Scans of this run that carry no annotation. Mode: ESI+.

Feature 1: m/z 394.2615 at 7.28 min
1. mz[97.1035]=89
2. mz[102.0664]=109
3. mz[149.1308]=89
4. mz[150.1362]=87
5. mz[162.8915]=73
6. mz[217.1988]=86
7. mz[221.1350]=100
8. mz[240.0898]=72
9. mz[247.2004]=70
10. mz[265.2574]=97
11. mz[267.1831]=70
12. mz[285.1763]=129
13. mz[308.1980]=70
14. mz[321.0683]=73
15. mz[324.2571]=67
16. mz[354.2797]=76
17. mz[365.2643]=73
18. mz[394.2623]=999

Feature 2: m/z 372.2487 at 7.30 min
1. mz[134.0807]=202
2. mz[151.1547]=339
3. mz[211.0829]=280
4. mz[240.2285]=293
5. mz[254.1068]=220
6. mz[268.2575]=224
7. mz[269.2657]=206
8. mz[281.1541]=183
9. mz[281.1874]=170
10. mz[303.8979]=202
11. mz[316.1516]=224
12. mz[326.1843]=183
13. mz[327.2923]=266
14. mz[332.2290]=220
15. mz[355.3104]=165
16. mz[370.1922]=248
17. mz[370.2424]=302
18. mz[372.2501]=999

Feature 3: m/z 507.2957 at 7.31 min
1. mz[177.1110]=66
2. mz[186.1221]=94
3. mz[219.1859]=70
4. mz[237.2181]=68
5. mz[245.1674]=69
6. mz[263.1578]=64
7. mz[279.2452]=73
8. mz[295.1906]=80
9. mz[299.1944]=76
10. mz[303.2426]=70
11. mz[427.3362]=999
12. mz[427.4092]=66
13. mz[428.3450]=273
14. mz[429.3493]=87
15. mz[463.2818]=70
16. mz[465.3273]=225
17. mz[466.3476]=101
18. mz[505.3542]=98

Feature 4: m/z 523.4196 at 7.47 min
1. mz[133.0870]=999
2. mz[197.2226]=487
3. mz[288.2468]=298
4. mz[330.3063]=293
5. mz[335.1235]=298
6. mz[366.7994]=313
7. mz[384.2497]=288
8. mz[385.1982]=288
9. mz[428.9174]=323
10. mz[457.3568]=691
11. mz[457.4158]=353
12. mz[489.3126]=855
13. mz[489.8191]=875
14. mz[490.3335]=348
15. mz[490.8326]=293
16. mz[500.3249]=348
17. mz[521.3549]=517
18. mz[523.4150]=805

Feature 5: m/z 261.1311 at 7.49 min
1. mz[105.0679]=59
2. mz[109.1023]=62
3. mz[130.9991]=76
4. mz[135.1175]=68
5. mz[149.0116]=88
6. mz[175.0380]=80
7. mz[195.0510]=59
8. mz[204.0895]=66
9. mz[207.1254]=109
10. mz[207.1716]=76
11. mz[212.2411]=76
12. mz[220.0708]=73
13. mz[232.0689]=79
14. mz[234.0653]=55
15. mz[243.2237]=69
16. mz[244.0391]=60
17. mz[248.2465]=50
18. mz[261.1315]=999

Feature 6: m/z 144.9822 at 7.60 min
1. mz[103.9554]=350
2. mz[118.9654]=92
3. mz[121.9657]=885
4. mz[122.0144]=88
5. mz[123.9596]=120
6. mz[126.9735]=107
7. mz[131.9622]=675
8. mz[138.1181]=32
9. mz[144.9803]=999

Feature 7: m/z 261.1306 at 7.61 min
1. mz[119.9072]=93
2. mz[121.0234]=99
3. mz[147.8864]=76
4. mz[189.0960]=90
5. mz[191.0194]=76
6. mz[232.0690]=45
7. mz[245.2203]=85
8. mz[261.1310]=999

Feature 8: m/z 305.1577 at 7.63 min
1. mz[86.1060]=75
2. mz[97.0996]=15
3. mz[107.0662]=64
4. mz[152.8773]=27
5. mz[162.0112]=52
6. mz[163.1659]=51
7. mz[239.2516]=62
8. mz[303.2252]=140
9. mz[305.1579]=999

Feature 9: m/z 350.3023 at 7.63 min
1. mz[85.0988]=234
2. mz[151.0984]=220
3. mz[151.1327]=57
4. mz[218.8207]=158
5. mz[224.7513]=206
6. mz[241.1393]=402
7. mz[268.0912]=273
8. mz[283.0460]=139
9. mz[291.1932]=148
10. mz[295.2110]=81
11. mz[304.2623]=167
12. mz[321.3070]=53
13. mz[331.9859]=81
14. mz[333.1982]=91
15. mz[348.3075]=172
16. mz[350.3004]=999

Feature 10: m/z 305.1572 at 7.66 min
1. mz[107.0704]=120
2. mz[111.1112]=70
3. mz[141.0431]=82
4. mz[214.1763]=52
5. mz[244.0125]=84
6. mz[254.3192]=28
7. mz[264.1562]=76
8. mz[276.2566]=8
9. mz[283.1563]=76
10. mz[303.2364]=72
11. mz[305.1564]=999

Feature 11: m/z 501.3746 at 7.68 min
1. mz[83.0929]=80
2. mz[142.9361]=68
3. mz[173.1261]=66
4. mz[221.1168]=70
5. mz[245.1390]=57
6. mz[293.2000]=66
7. mz[332.2612]=61
8. mz[362.9281]=66
9. mz[377.2891]=59
10. mz[419.3759]=59
11. mz[428.1413]=65
12. mz[437.2430]=96
13. mz[439.2403]=57
14. mz[467.8071]=61
15. mz[498.3607]=63
16. mz[499.2646]=541
17. mz[499.3547]=68
18. mz[501.3721]=999

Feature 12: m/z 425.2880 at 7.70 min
1. mz[82.9387]=104
2. mz[115.1113]=97
3. mz[156.0330]=110
4. mz[177.1609]=93
5. mz[185.1374]=81
6. mz[186.1298]=153
7. mz[265.2599]=86
8. mz[273.2015]=108
9. mz[313.2734]=95
10. mz[339.3468]=84
11. mz[353.2791]=86
12. mz[382.3109]=111
13. mz[384.1971]=83
14. mz[416.7612]=92
15. mz[417.7776]=120
16. mz[423.2811]=160
17. mz[423.7876]=92
18. mz[425.2859]=999

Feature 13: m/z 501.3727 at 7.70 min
1. mz[90.9770]=67
2. mz[99.0763]=57
3. mz[133.0873]=73
4. mz[163.0664]=55
5. mz[208.0974]=71
6. mz[226.9461]=52
7. mz[231.1236]=52
8. mz[241.2469]=92
9. mz[295.2548]=65
10. mz[326.2122]=64
11. mz[347.2675]=63
12. mz[392.2120]=54
13. mz[419.3728]=180
14. mz[437.2225]=87
15. mz[491.1148]=84
16. mz[499.2697]=602
17. mz[499.3538]=121
18. mz[501.3727]=999

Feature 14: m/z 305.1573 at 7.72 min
1. mz[109.1003]=79
2. mz[151.1524]=43
3. mz[155.0208]=63
4. mz[201.1716]=103
5. mz[212.2353]=59
6. mz[213.2426]=99
7. mz[263.1192]=51
8. mz[287.1121]=76
9. mz[305.1577]=999

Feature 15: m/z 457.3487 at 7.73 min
1. mz[109.1003]=72
2. mz[113.1302]=78
3. mz[150.1240]=79
4. mz[151.0925]=116
5. mz[152.0959]=73
6. mz[173.0900]=75
7. mz[305.0649]=72
8. mz[309.1945]=91
9. mz[314.2790]=104
10. mz[365.1616]=73
11. mz[375.3451]=167
12. mz[377.3091]=89
13. mz[415.1997]=73
14. mz[423.2721]=75
15. mz[428.2286]=88
16. mz[439.3329]=97
17. mz[454.9708]=101
18. mz[457.3504]=999

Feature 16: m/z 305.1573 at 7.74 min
1. mz[91.0563]=104
2. mz[149.1332]=100
3. mz[283.1533]=119
4. mz[287.8477]=62
5. mz[303.1075]=51
6. mz[305.1564]=999

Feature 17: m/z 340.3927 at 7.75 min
1. mz[97.0800]=52
2. mz[125.0968]=45
3. mz[143.0975]=31
4. mz[163.0744]=50
5. mz[198.2241]=47
6. mz[210.1414]=53
7. mz[213.1932]=52
8. mz[219.2685]=32
9. mz[231.1272]=37
10. mz[256.0999]=43
11. mz[295.6969]=50
12. mz[301.2057]=43
13. mz[305.2805]=37
14. mz[321.3072]=35
15. mz[322.2408]=53
16. mz[324.2284]=32
17. mz[338.3452]=46
18. mz[340.3922]=999

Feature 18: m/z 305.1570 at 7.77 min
1. mz[115.0709]=88
2. mz[123.0416]=119
3. mz[232.2112]=60
4. mz[303.2317]=80
5. mz[305.1554]=999

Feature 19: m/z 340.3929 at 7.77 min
1. mz[111.0838]=65
2. mz[127.1618]=35
3. mz[145.9348]=46
4. mz[151.1447]=41
5. mz[163.1453]=46
6. mz[177.1823]=38
7. mz[191.1852]=62
8. mz[223.2140]=55
9. mz[251.2213]=40
10. mz[282.2727]=63
11. mz[299.1664]=61
12. mz[303.2906]=30
13. mz[304.3174]=45
14. mz[307.1012]=37
15. mz[321.3223]=56
16. mz[337.8823]=35
17. mz[338.3397]=39
18. mz[340.3929]=999

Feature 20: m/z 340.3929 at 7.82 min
1. mz[99.0817]=83
2. mz[107.0872]=48
3. mz[135.1138]=61
4. mz[139.1186]=59
5. mz[141.1613]=50
6. mz[177.1532]=60
7. mz[177.1771]=61
8. mz[179.0123]=62
9. mz[227.1803]=51
10. mz[231.0967]=59
11. mz[265.2571]=63
12. mz[280.3035]=55
13. mz[301.1251]=59
14. mz[301.2148]=151
15. mz[307.6841]=53
16. mz[323.2647]=69
17. mz[325.1604]=56
18. mz[340.3923]=999

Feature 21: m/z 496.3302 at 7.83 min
1. mz[89.0580]=36
2. mz[133.0847]=54
3. mz[151.8503]=29
4. mz[177.1241]=29
5. mz[217.1134]=34
6. mz[232.1356]=29
7. mz[284.1720]=30
8. mz[299.2900]=40
9. mz[355.2651]=26
10. mz[379.2983]=26
11. mz[397.2660]=28
12. mz[427.1662]=28
13. mz[427.3354]=26
14. mz[457.3218]=42
15. mz[493.3529]=43
16. mz[494.3531]=30
17. mz[494.4133]=64
18. mz[496.3301]=999

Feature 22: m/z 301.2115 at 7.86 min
1. mz[86.0839]=90
2. mz[89.0599]=51
3. mz[95.0900]=59
4. mz[98.1062]=87
5. mz[121.0979]=48
6. mz[122.0569]=65
7. mz[124.1169]=48
8. mz[178.1693]=70
9. mz[197.8822]=63
10. mz[201.1883]=52
11. mz[229.2067]=77
12. mz[240.2339]=61
13. mz[257.2508]=52
14. mz[258.2525]=236
15. mz[259.2587]=65
16. mz[275.2486]=82
17. mz[276.2599]=109
18. mz[301.2109]=999

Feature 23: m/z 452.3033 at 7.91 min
1. mz[90.9746]=36
2. mz[99.0408]=41
3. mz[134.0944]=33
4. mz[173.1516]=41
5. mz[193.1487]=33
6. mz[214.1558]=37
7. mz[238.1752]=35
8. mz[240.1635]=44
9. mz[257.2507]=46
10. mz[264.1173]=41
11. mz[360.3170]=38
12. mz[383.3115]=78
13. mz[395.2771]=35
14. mz[434.3740]=37
15. mz[437.2448]=42
16. mz[450.4028]=35
17. mz[450.4665]=44
18. mz[452.3021]=999

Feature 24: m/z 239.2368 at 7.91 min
1. mz[83.0839]=588
2. mz[85.0977]=561
3. mz[95.0919]=999
4. mz[98.0746]=848
5. mz[122.0942]=890
6. mz[123.0461]=766
7. mz[123.1145]=602
8. mz[149.1354]=616
9. mz[151.1497]=657
10. mz[155.1693]=534
11. mz[156.9918]=534
12. mz[158.9604]=766
13. mz[181.1596]=520
14. mz[197.9186]=630
15. mz[206.1500]=150
16. mz[221.2294]=561
17. mz[224.1250]=588

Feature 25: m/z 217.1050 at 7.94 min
1. mz[80.9427]=52
2. mz[98.9676]=133
3. mz[187.1307]=125
4. mz[206.1958]=57
5. mz[217.1053]=999

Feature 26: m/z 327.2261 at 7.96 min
1. mz[88.9772]=37
2. mz[98.0725]=57
3. mz[119.0781]=39
4. mz[156.1349]=51
5. mz[178.1663]=38
6. mz[195.1756]=38
7. mz[247.2354]=48
8. mz[265.2616]=54
9. mz[266.2487]=138
10. mz[268.2561]=37
11. mz[282.2825]=37
12. mz[284.2655]=58
13. mz[285.2796]=53
14. mz[287.2307]=51
15. mz[289.1517]=37
16. mz[310.2129]=37
17. mz[325.2747]=85
18. mz[327.2255]=999

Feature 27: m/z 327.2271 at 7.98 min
1. mz[115.1113]=80
2. mz[132.9856]=77
3. mz[142.1179]=55
4. mz[161.1330]=51
5. mz[167.1631]=75
6. mz[223.1751]=75
7. mz[228.2100]=69
8. mz[237.2144]=60
9. mz[249.2408]=53
10. mz[263.0506]=53
11. mz[266.2579]=56
12. mz[268.2665]=93
13. mz[285.2762]=56
14. mz[289.1568]=61
15. mz[299.2556]=52
16. mz[304.0151]=59
17. mz[325.2746]=51
18. mz[327.2267]=999

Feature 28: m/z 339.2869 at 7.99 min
1. mz[83.0858]=36
2. mz[93.0670]=33
3. mz[101.0914]=39
4. mz[111.1176]=35
5. mz[114.0910]=130
6. mz[149.1379]=32
7. mz[163.1468]=32
8. mz[164.0874]=36
9. mz[167.1378]=31
10. mz[233.2286]=31
11. mz[239.2358]=31
12. mz[240.2346]=38
13. mz[303.3083]=61
14. mz[319.0741]=34
15. mz[321.3099]=54
16. mz[337.1072]=62
17. mz[337.2026]=36
18. mz[339.2878]=999

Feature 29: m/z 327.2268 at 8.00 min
1. mz[85.1006]=98
2. mz[95.0892]=110
3. mz[99.0805]=96
4. mz[115.0838]=77
5. mz[182.1522]=105
6. mz[189.0140]=74
7. mz[190.9232]=88
8. mz[248.2464]=62
9. mz[266.2550]=93
10. mz[269.0762]=62
11. mz[280.1638]=93
12. mz[284.2993]=93
13. mz[285.3047]=98
14. mz[289.1421]=175
15. mz[294.0188]=24
16. mz[303.2910]=64
17. mz[309.2468]=81
18. mz[327.2277]=999

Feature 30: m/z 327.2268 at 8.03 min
1. mz[94.0739]=106
2. mz[95.0881]=91
3. mz[97.0995]=94
4. mz[159.0785]=108
5. mz[185.9375]=138
6. mz[186.1519]=79
7. mz[217.0343]=74
8. mz[245.0583]=119
9. mz[261.1084]=132
10. mz[266.2532]=102
11. mz[267.2609]=77
12. mz[268.3128]=96
13. mz[284.2925]=96
14. mz[289.1491]=94
15. mz[299.2528]=94
16. mz[308.2501]=130
17. mz[309.2117]=81
18. mz[327.2273]=999

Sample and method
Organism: Homo sapiens
Mass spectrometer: maXis
Sample: method: maXis Impact, ESI positive; extract: ethanol-water (1:1); material: hand skin swab; time: 4 months after first collection (Time2)
Study: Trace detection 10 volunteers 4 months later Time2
